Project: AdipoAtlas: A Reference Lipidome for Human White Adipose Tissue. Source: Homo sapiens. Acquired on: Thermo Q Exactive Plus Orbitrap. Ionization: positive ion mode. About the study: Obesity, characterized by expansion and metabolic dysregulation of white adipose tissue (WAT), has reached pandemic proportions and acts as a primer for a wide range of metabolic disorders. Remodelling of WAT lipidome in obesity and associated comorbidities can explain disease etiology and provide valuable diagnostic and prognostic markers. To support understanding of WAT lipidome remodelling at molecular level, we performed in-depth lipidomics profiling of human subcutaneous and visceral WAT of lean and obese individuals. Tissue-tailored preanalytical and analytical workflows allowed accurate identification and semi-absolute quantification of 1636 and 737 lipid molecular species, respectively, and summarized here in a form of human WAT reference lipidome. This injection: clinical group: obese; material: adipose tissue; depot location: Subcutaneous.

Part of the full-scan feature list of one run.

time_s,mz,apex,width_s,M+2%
1181,144.982,6.8e6,5,-
1181,198.185,1.4e7,20,-
1184,578.587,1.5e7,8,9
1188,158.027,1.7e7,15,5
1194,144.982,7.5e6,17,-
1196,668.595,1.0e7,9,11
1196,799.668,8.9e6,17,-
1201,158.027,1.7e7,11,-
1201,198.185,1.3e7,7,-
1206,158.027,1.7e7,10,-
1207,813.684,1.1e8,13,14
1207,835.666,2.7e7,16,14
1214,144.982,6.7e6,11,-
1217,158.027,1.8e7,9,-
1219,788.672,3.0e7,15,-
1221,144.982,6.2e6,4,-
1222,787.668,5.9e7,15,-
1222,809.650,1.5e7,19,-
1222,789.675,7.6e6,15,-
1226,198.185,1.3e7,29,1
1229,144.982,7.1e6,8,-
1239,632.634,8.6e6,10,-
1239,198.185,1.3e7,3,-
1241,158.027,1.7e7,18,-
1244,144.982,7.2e6,21,-
1246,645.543,1.0e7,10,-
1249,606.618,8.3e6,10,-
1254,158.027,1.8e7,13,5
1254,144.982,6.9e6,9,-
1254,214.090,2.4e8,80,-
1255,801.684,1.3e7,16,-
1255,670.611,7.1e6,10,-
1261,158.027,1.5e7,4,-
1263,214.090,2.5e8,9,-
1271,158.027,1.7e7,3,-
1271,198.185,1.4e7,44,-
1272,214.090,2.4e8,19,-
1272,144.982,7.0e6,16,-
1277,158.027,1.7e7,4,-
1280,144.982,6.5e6,7,-
1285,815.700,2.5e7,17,-
1285,837.682,9.1e6,13,-
1287,816.703,1.4e7,16,-
1288,158.027,1.7e7,7,-
1292,144.982,6.4e6,10,-
1292,198.185,1.4e7,25,-
1297,214.090,2.4e8,15,-
1300,144.982,6.3e6,5,-
1308,214.090,2.5e8,13,-
1308,158.027,1.7e7,3,-
1311,144.982,6.3e6,22,-
1313,158.027,1.8e7,9,-
1315,100.076,7.1e6,11,-
1320,214.090,2.5e8,19,-
1320,158.027,1.7e7,4,-
1328,198.185,1.4e7,31,1
1328,100.076,7.0e6,32,-
1333,214.090,2.6e8,10,-
1333,158.027,1.9e7,19,-
1345,686.642,8.1e6,9,11
1353,100.076,7.0e6,13,-
1354,214.090,2.6e8,18,-
1354,158.027,1.9e7,9,-
1360,214.090,2.7e8,5,-
1360,158.027,1.9e7,4,-
1368,214.090,2.5e8,4,-
1371,198.185,1.4e7,57,-
1372,214.090,2.5e8,2,-
1381,158.027,2.0e7,8,-
1382,766.691,7.3e6,9,-
1384,214.090,2.7e8,13,-
1386,792.707,1.1e7,12,16
1387,819.726,8.1e6,10,-
1389,818.722,1.5e7,9,-
1391,844.738,1.1e7,16,-
1391,823.678,7.3e6,10,-
1392,158.027,2.0e7,8,-
1394,845.742,6.9e6,16,-
1396,214.090,2.6e8,9,-
1400,198.185,1.3e7,45,-
1400,896.770,1.0e7,9,-
1400,871.757,7.9e6,16,-
1400,875.709,6.2e6,17,-
1401,158.027,1.8e7,5,-
1402,870.754,1.4e7,13,-
1403,158.027,1.7e7,2,-
1405,214.090,2.6e8,4,-
1405,158.027,2.0e7,3,-
1407,216.085,1.2e7,336,-
1413,825.693,8.0e6,9,16
1414,922.785,7.5e6,8,22
1417,820.738,5.6e7,11,16
1417,794.723,2.9e7,8,16
1417,848.760,1.4e7,9,-
1419,851.709,8.2e6,11,18
1420,846.754,7.9e7,9,-
1423,898.785,3.7e7,9,20
1423,874.776,1.3e7,14,-
1424,158.027,1.9e7,8,-
1425,872.769,7.2e7,14,-
